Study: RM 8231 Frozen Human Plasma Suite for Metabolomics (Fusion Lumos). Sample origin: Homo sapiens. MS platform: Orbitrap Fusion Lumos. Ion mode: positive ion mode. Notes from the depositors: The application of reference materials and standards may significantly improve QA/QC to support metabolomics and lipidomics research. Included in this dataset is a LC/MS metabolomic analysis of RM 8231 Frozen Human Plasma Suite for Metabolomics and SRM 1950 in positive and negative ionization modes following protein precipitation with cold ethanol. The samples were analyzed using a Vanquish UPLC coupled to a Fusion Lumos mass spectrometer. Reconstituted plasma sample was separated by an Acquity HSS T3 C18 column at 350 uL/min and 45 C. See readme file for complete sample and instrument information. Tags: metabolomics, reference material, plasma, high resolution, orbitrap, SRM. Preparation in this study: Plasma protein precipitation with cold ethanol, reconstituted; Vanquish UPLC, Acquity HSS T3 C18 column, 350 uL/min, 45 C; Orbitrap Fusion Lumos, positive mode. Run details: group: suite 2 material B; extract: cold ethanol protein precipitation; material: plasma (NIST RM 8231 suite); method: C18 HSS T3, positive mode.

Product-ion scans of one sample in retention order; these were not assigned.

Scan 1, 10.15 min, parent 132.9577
```
m/z 105.0025: 1000;
m/z 86.9920: 819;
m/z 68.9816: 478;
m/z 119.0181: 181;
m/z 123.0130: 159;
m/z 104.9070: 83;
m/z 56.9418: 78;
m/z 91.0233: 53;
m/z 105.0690: 52;
m/z 72.9365: 45;
m/z 101.0076: 43
```

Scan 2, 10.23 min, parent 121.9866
```
m/z 57.9343: 1000;
m/z 107.9707: 174;
m/z 59.9400: 139;
m/z 56.9644: 136;
m/z 94.0644: 89;
m/z 71.9513: 53;
m/z 67.0537: 49;
m/z 95.0482: 49;
m/z 79.0535: 45;
m/z 105.0691: 43;
m/z 65.0380: 41;
m/z 80.0487: 37;
m/z 53.0381: 33
```

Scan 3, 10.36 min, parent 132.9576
```
m/z 105.0025: 1000;
m/z 86.9920: 824;
m/z 68.9816: 508;
m/z 119.0180: 182;
m/z 123.0130: 154;
m/z 56.9418: 92;
m/z 104.9070: 85;
m/z 105.0691: 65;
m/z 91.0233: 54;
m/z 72.9365: 52;
m/z 101.0076: 39
```

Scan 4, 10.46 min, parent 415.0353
```
m/z 344.9744: 1000;
m/z 91.0563: 923;
m/z 73.0460: 709;
m/z 415.0343: 215;
m/z 313.2029: 160;
m/z 331.2134: 90;
m/z 326.9655: 82;
m/z 107.9657: 69;
m/z 80.9469: 48;
m/z 105.0722: 34;
m/z 344.9256: 32;
m/z 61.0099: 31
```

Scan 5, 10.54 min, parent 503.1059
```
m/z 300.0610: 1000;
m/z 167.0544: 919;
m/z 299.0604: 828;
m/z 91.0566: 492;
m/z 73.0462: 467;
m/z 149.0439: 380;
m/z 345.9754: 373;
m/z 168.0550: 352;
m/z 107.9659: 291;
m/z 344.9745: 278;
m/z 416.0360: 219;
m/z 150.0440: 151;
m/z 281.0507: 135;
m/z 282.0517: 126
```

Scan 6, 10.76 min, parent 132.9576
```
m/z 105.0024: 1000;
m/z 86.9920: 788;
m/z 68.9815: 474;
m/z 119.0180: 179;
m/z 123.0129: 148;
m/z 56.9418: 74;
m/z 104.9070: 73;
m/z 105.0690: 63;
m/z 91.0232: 55;
m/z 72.9365: 45;
m/z 101.0075: 41
```

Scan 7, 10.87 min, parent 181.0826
```
m/z 84.9590: 1000;
m/z 102.9695: 121;
m/z 56.9643: 87;
m/z 149.0226: 82;
m/z 124.0498: 53;
m/z 163.0383: 43
```

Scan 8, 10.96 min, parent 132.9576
```
m/z 105.0024: 1000;
m/z 86.9920: 814;
m/z 68.9816: 539;
m/z 119.0180: 193;
m/z 123.0130: 151;
m/z 56.9418: 86;
m/z 104.9070: 82;
m/z 105.0690: 64;
m/z 91.0233: 57;
m/z 72.9365: 51;
m/z 101.0076: 39;
m/z 91.0535: 33
```

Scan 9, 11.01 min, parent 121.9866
```
m/z 57.9343: 1000;
m/z 107.9707: 172;
m/z 59.9400: 141;
m/z 56.9643: 105;
m/z 94.0643: 84;
m/z 67.0536: 48;
m/z 79.0536: 45;
m/z 80.0489: 44;
m/z 105.0691: 43;
m/z 95.0483: 42;
m/z 65.0379: 40;
m/z 58.9321: 35;
m/z 71.9514: 35
```

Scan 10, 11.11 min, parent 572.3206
```
m/z 572.3201: 1000;
m/z 107.9657: 263;
m/z 80.9472: 82;
m/z 166.8695: 62;
m/z 394.8990: 59;
m/z 86.9594: 56;
m/z 105.8879: 47;
m/z 76.9544: 43
```

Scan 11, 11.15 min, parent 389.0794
```
m/z 250.0376: 1000;
m/z 206.0479: 797;
m/z 268.0479: 649;
m/z 188.0375: 637;
m/z 56.9646: 257;
m/z 232.0272: 198;
m/z 389.0792: 119;
m/z 224.0583: 103;
m/z 357.0652: 42;
m/z 170.0275: 33;
m/z 268.0806: 31
```

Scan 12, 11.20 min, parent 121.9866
```
m/z 57.9343: 1000;
m/z 59.9399: 155;
m/z 107.9706: 146;
m/z 56.9643: 102;
m/z 94.0642: 68;
m/z 79.0535: 48;
m/z 95.0482: 41;
m/z 71.9513: 38;
m/z 105.0689: 37
```

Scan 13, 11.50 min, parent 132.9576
```
m/z 105.0024: 1000;
m/z 86.9920: 797;
m/z 68.9815: 496;
m/z 119.0180: 193;
m/z 123.0129: 154;
m/z 104.9070: 82;
m/z 56.9417: 76;
m/z 105.0690: 61;
m/z 91.0232: 50;
m/z 101.0076: 41;
m/z 72.9365: 37
```

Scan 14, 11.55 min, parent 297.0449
```
m/z 283.0292: 1000;
m/z 297.0448: 895;
m/z 285.0447: 380;
m/z 84.9588: 313;
m/z 266.9978: 154;
m/z 91.0567: 58;
m/z 265.0198: 54;
m/z 57.0696: 49;
m/z 95.0850: 49;
m/z 269.0128: 47;
m/z 267.0311: 45;
m/z 282.9936: 42;
m/z 285.0102: 41;
m/z 229.0007: 39
```

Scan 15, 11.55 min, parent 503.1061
```
m/z 299.0601: 1000;
m/z 167.0546: 667;
m/z 149.0441: 322;
m/z 91.0568: 307;
m/z 344.9745: 297;
m/z 73.0463: 261;
m/z 239.0937: 167;
m/z 415.0342: 144;
m/z 359.0266: 114;
m/z 281.0507: 100;
m/z 107.9662: 90;
m/z 283.0291: 76
```

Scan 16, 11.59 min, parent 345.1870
```
m/z 345.1864: 1000;
m/z 84.9588: 115;
m/z 303.1396: 87;
m/z 302.9284: 39;
m/z 284.9163: 31;
m/z 331.2156: 20;
m/z 102.9692: 17;
m/z 162.0978: 17;
m/z 77.0770: 15;
m/z 115.9952: 14;
m/z 56.9636: 13
```

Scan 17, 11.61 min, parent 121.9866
```
m/z 57.9343: 1000;
m/z 59.9400: 174;
m/z 107.9707: 166;
m/z 56.9643: 101;
m/z 94.0644: 88;
m/z 105.0690: 49;
m/z 95.0484: 49;
m/z 67.0536: 42;
m/z 71.9512: 36;
m/z 79.0536: 35;
m/z 80.0490: 31
```

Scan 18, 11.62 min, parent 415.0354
```
m/z 344.9749: 1000;
m/z 91.0565: 889;
m/z 73.0460: 702;
m/z 415.0354: 199;
m/z 313.2035: 181;
m/z 331.2141: 108;
m/z 107.9655: 78;
m/z 326.9659: 78;
m/z 80.9471: 50;
m/z 295.1926: 48
```

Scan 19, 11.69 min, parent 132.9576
```
m/z 105.0024: 1000;
m/z 86.9919: 800;
m/z 68.9815: 500;
m/z 119.0180: 191;
m/z 123.0129: 157;
m/z 104.9069: 76;
m/z 56.9417: 63;
m/z 105.0690: 59;
m/z 91.0232: 55;
m/z 101.0075: 47;
m/z 72.9364: 42
```

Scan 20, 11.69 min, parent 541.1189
```
m/z 541.1194: 1000;
m/z 107.9658: 118;
m/z 80.9473: 69;
m/z 88.0775: 64;
m/z 267.7695: 59
```

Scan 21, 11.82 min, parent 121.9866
```
m/z 57.9343: 1000;
m/z 107.9707: 169;
m/z 59.9400: 155;
m/z 94.0644: 74;
m/z 56.9643: 70;
m/z 79.0535: 45;
m/z 95.0483: 33;
m/z 58.9321: 31
```

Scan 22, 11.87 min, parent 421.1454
```
m/z 246.1169: 1000;
m/z 245.1135: 484;
m/z 404.1418: 55;
m/z 282.1245: 40;
m/z 118.9736: 31
```

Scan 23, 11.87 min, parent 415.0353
```
m/z 344.9747: 1000;
m/z 91.0564: 934;
m/z 73.0460: 706;
m/z 415.0350: 202;
m/z 313.2033: 137;
m/z 107.9658: 109;
m/z 326.9655: 79;
m/z 331.2142: 69;
m/z 80.9469: 64;
m/z 61.0098: 31
```

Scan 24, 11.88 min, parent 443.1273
```
m/z 267.0956: 1000;
m/z 104.9914: 232;
m/z 341.2346: 162;
m/z 118.9706: 161;
m/z 221.0016: 149;
m/z 281.1115: 142;
m/z 443.1264: 141;
m/z 159.0018: 122;
m/z 62.9812: 115;
m/z 148.9809: 102;
m/z 359.2441: 79;
m/z 178.9910: 54;
m/z 107.9660: 48;
m/z 309.1057: 47
```

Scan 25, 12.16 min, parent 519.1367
```
m/z 299.0604: 1000;
m/z 273.1221: 668;
m/z 291.1325: 646;
m/z 167.0544: 415;
m/z 344.9747: 267;
m/z 91.0566: 240;
m/z 149.0438: 195;
m/z 73.0462: 195;
m/z 239.0937: 107;
m/z 415.0347: 105;
m/z 281.0508: 102;
m/z 283.0291: 93;
m/z 225.0419: 73;
m/z 359.0270: 67
```

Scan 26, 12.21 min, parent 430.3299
```
m/z 430.3300: 1000;
m/z 142.9374: 313;
m/z 91.0565: 251;
m/z 73.0460: 186;
m/z 360.0276: 129;
m/z 167.0539: 107;
m/z 98.9832: 83;
m/z 361.0246: 80;
m/z 359.0283: 47;
m/z 149.0436: 43;
m/z 168.0555: 35;
m/z 344.9800: 24;
m/z 225.0408: 22;
m/z 191.1049: 20
```

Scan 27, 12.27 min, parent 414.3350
```
m/z 414.3349: 1000;
m/z 344.9748: 154;
m/z 91.0565: 152;
m/z 73.0460: 115;
m/z 98.0955: 13;
m/z 326.9631: 11;
m/z 61.0100: 9;
m/z 142.9372: 7;
m/z 396.1617: 7;
m/z 399.0064: 6;
m/z 379.9084: 5
```

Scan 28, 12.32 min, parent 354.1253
```
m/z 253.0789: 1000;
m/z 354.1265: 771;
m/z 210.0368: 575;
m/z 221.1070: 424;
m/z 84.0805: 222;
m/z 279.0946: 185;
m/z 247.1226: 60
```

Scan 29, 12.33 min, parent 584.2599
```
m/z 299.1375: 1000;
m/z 285.1219: 928;
m/z 300.1438: 384;
m/z 267.1115: 343;
m/z 584.2578: 284;
m/z 286.1281: 282;
m/z 225.1012: 279;
m/z 253.1323: 220;
m/z 298.1288: 208;
m/z 227.1166: 183;
m/z 287.1373: 173;
m/z 271.1064: 155;
m/z 239.1165: 132;
m/z 297.1217: 131
```

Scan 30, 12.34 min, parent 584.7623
```
m/z 299.1375: 1000;
m/z 285.1219: 642;
m/z 287.1378: 307;
m/z 568.2437: 210;
m/z 267.1120: 181;
m/z 282.1102: 156;
m/z 227.1169: 118;
m/z 225.1005: 93;
m/z 286.1292: 86;
m/z 301.1540: 64;
m/z 550.2343: 62;
m/z 297.1228: 56;
m/z 174.0898: 51;
m/z 269.1271: 48
```
